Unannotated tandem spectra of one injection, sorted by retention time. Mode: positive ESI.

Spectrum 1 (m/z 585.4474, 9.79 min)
weak (up to 15%)	85.099, 90.967, 113.131, 127.089, 137.092, 191.064, 228.918, 248.868, 261.145, 279.170, 281.100, 308.946, 381.337, 529.383, 538.047, 552.055, 583.368
strong (over 15%)	585.449

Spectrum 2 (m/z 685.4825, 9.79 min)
strong (over 15%)	186.086, 260.127, 273.193, 302.706, 305.872, 384.257, 389.259, 422.959, 440.528, 458.304, 474.307, 498.341, 590.410, 602.915, 671.473, 679.817, 682.474, 683.977

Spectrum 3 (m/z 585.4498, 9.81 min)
weak (up to 15%)	158.979, 161.098, 188.085, 227.963, 282.136, 325.181, 331.129, 475.989, 504.951, 517.004, 529.380, 533.553, 537.089, 558.012, 560.583, 582.367, 583.414
strong (over 15%)	585.447

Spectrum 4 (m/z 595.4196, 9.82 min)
strong (over 15%)	148.095, 185.150, 203.052, 212.981, 224.049, 261.009, 310.307, 322.819, 323.147, 329.142, 333.170, 358.994, 369.195, 384.761, 430.191, 431.088, 593.314, 593.458

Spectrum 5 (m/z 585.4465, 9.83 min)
weak (up to 15%)	101.067, 125.082, 155.071, 163.104, 247.925, 251.129, 253.107, 270.920, 327.144, 332.252, 529.384, 541.510, 566.403, 583.302, 583.363, 583.520, 583.751
strong (over 15%)	585.448

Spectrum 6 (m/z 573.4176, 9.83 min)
weak (up to 15%)	97.101, 151.073, 179.076, 190.902, 209.079, 223.959, 239.123, 243.033, 291.056, 297.130, 316.936, 327.184, 329.181, 341.122, 571.308, 571.511
strong (over 15%)	571.411, 573.412

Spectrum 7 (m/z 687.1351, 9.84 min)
weak (up to 15%)	75.043, 214.184, 229.153, 267.176, 305.873, 352.208, 353.224, 364.246, 380.749, 525.360, 626.885, 638.414, 683.272, 683.566, 684.475, 685.346, 685.460
strong (over 15%)	687.136

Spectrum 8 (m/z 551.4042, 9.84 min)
weak (up to 15%)	108.086, 193.081, 193.902, 228.124, 231.094, 329.823, 408.904, 432.189, 435.689, 437.242, 454.446, 479.247, 527.034, 537.897, 540.451, 548.369, 549.367
strong (over 15%)	551.402

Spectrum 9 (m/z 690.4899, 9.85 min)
weak (up to 15%)	185.123, 221.162, 323.118, 328.244, 382.931, 446.256, 680.807, 687.199, 687.347, 687.998, 688.432, 688.487, 690.491
strong (over 15%)	686.800, 687.135, 687.468, 687.809, 688.138

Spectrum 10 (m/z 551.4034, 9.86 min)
weak (up to 15%)	99.113, 101.070, 133.065, 177.112, 179.067, 221.112, 234.153, 235.077, 267.117, 299.230, 353.180, 362.141, 395.096, 442.352, 496.069, 512.993, 549.356
strong (over 15%)	551.403

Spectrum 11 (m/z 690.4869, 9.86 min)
weak (up to 15%)	86.101, 175.134, 206.147, 686.436, 687.275, 687.321, 687.405, 687.970, 688.149, 688.506, 688.803, 688.974
strong (over 15%)	686.806, 687.136, 687.468, 687.803, 688.464, 690.491

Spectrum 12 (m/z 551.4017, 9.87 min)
weak (up to 15%)	123.046, 173.078, 301.155, 311.137, 328.290, 333.194, 337.165, 344.973, 345.153, 371.100, 384.218, 389.261, 418.052, 498.124, 549.182, 549.248, 549.388
strong (over 15%)	551.402

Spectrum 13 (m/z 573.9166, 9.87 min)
strong (over 15%)	125.021, 127.073, 137.051, 152.088, 218.962, 219.107, 241.096, 243.085, 305.157, 343.318, 351.134, 364.183, 456.741, 571.296, 571.411, 572.045, 572.390, 573.917

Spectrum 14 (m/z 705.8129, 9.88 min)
weak (up to 15%)	123.083, 138.109, 207.132, 305.199, 393.207, 597.400, 627.901, 651.459, 700.828, 702.708
strong (over 15%)	182.075, 217.104, 409.757, 702.500, 702.993, 703.498, 704.017, 705.815

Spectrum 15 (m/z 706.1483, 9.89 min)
weak (up to 15%)	193.004, 203.054, 210.083, 228.154, 379.235, 421.961, 535.308, 639.929, 670.463, 686.805, 700.935, 702.457, 702.988, 704.005
strong (over 15%)	214.136, 703.502, 704.508, 706.142

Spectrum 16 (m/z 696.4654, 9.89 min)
weak (up to 15%)	216.919, 618.349
strong (over 15%)	186.124, 243.157, 247.161, 247.823, 267.169, 273.200, 285.850, 293.828, 380.746, 393.265, 496.354, 529.335, 662.924, 692.479, 694.490, 696.467

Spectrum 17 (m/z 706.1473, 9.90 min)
weak (up to 15%)	97.101, 214.140, 249.065, 308.164, 430.285, 433.208, 445.304, 642.603, 670.056, 672.335, 687.145, 689.329, 703.981
strong (over 15%)	702.478, 702.993, 703.486, 704.479, 706.147

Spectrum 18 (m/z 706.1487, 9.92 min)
weak (up to 15%)	101.098, 108.087, 205.059, 215.149, 320.179, 449.283, 507.235, 652.361, 685.186, 698.829, 703.222, 703.315, 704.016, 704.160, 704.496
strong (over 15%)	702.476, 703.491, 706.145

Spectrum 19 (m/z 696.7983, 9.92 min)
weak (up to 15%)	227.811, 230.104, 244.167, 532.274, 693.460
strong (over 15%)	81.030, 186.123, 285.853, 350.219, 445.280, 466.305, 525.900, 534.690, 612.428, 641.427, 684.730, 694.978, 696.805

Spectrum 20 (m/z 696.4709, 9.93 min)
weak (up to 15%)	81.029, 191.900, 200.124, 215.149, 228.182, 235.128, 257.169, 260.919, 330.217, 357.147, 375.928, 409.265, 441.308, 467.306, 610.388, 693.466, 694.479
strong (over 15%)	696.466

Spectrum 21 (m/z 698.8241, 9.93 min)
weak (up to 15%)	157.122, 173.082, 192.125, 283.130, 287.183, 341.258, 437.278, 467.814, 524.336, 608.362, 673.453, 695.692, 696.709, 697.075
strong (over 15%)	696.131, 696.468, 696.804, 697.140

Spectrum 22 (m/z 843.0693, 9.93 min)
weak (up to 15%)	217.105, 302.203, 385.185, 732.766, 760.484, 838.811
strong (over 15%)	216.086, 283.250, 590.749, 758.452, 839.558, 840.053, 840.566, 840.816, 841.080, 841.224, 841.568, 843.069

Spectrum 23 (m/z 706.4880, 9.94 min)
weak (up to 15%)	207.129, 217.183, 253.856, 267.179, 291.210, 343.890, 453.354, 554.873, 612.414, 625.469, 632.180, 702.777, 702.974, 703.509, 704.023, 704.427
strong (over 15%)	704.496, 706.479

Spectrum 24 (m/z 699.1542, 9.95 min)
weak (up to 15%)	115.074, 123.042, 379.255, 380.246, 436.275, 438.781, 456.330, 486.826, 660.023, 686.967, 694.282, 695.250
strong (over 15%)	247.161, 696.134, 696.467, 696.800, 697.130, 697.490

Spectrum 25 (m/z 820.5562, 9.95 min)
weak (up to 15%)	99.077, 175.097, 193.053, 195.151, 329.143, 347.038, 674.406, 738.494, 761.423, 805.203, 816.884, 817.046
strong (over 15%)	283.277, 309.280, 817.549, 818.050, 818.562, 820.558

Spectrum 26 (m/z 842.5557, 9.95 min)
weak (up to 15%)	297.948, 460.260, 473.176, 527.993, 607.319, 727.509, 745.174, 758.361, 839.099, 840.249, 840.421, 840.828
strong (over 15%)	838.522, 839.563, 840.063, 840.324, 840.568, 840.935

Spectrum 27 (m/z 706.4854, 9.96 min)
weak (up to 15%)	81.030, 157.106, 174.082, 186.117, 203.051, 247.827, 267.169, 467.312, 642.974, 670.454, 700.159, 702.987, 703.234, 703.479, 703.832, 703.999, 704.501
strong (over 15%)	706.485

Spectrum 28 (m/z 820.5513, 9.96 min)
weak (up to 15%)	309.283, 364.250, 509.276, 602.690, 604.437, 685.437, 706.804, 738.502, 740.011, 741.507, 759.567, 815.894, 817.439, 817.709
strong (over 15%)	817.544, 818.055, 818.557, 820.553

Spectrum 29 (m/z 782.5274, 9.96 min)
strong (over 15%)	89.058, 108.079, 133.973, 175.138, 190.903, 209.139, 309.279, 439.094, 465.293, 503.310, 505.242, 706.483, 724.484, 752.804, 779.211, 780.155, 780.512, 782.520

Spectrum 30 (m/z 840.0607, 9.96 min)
weak (up to 15%)	267.175, 283.270, 310.985, 434.958, 467.317, 655.871, 676.474, 786.043, 801.463, 813.900, 822.240, 836.914, 837.083, 837.201
strong (over 15%)	309.279, 837.570, 838.101, 840.065
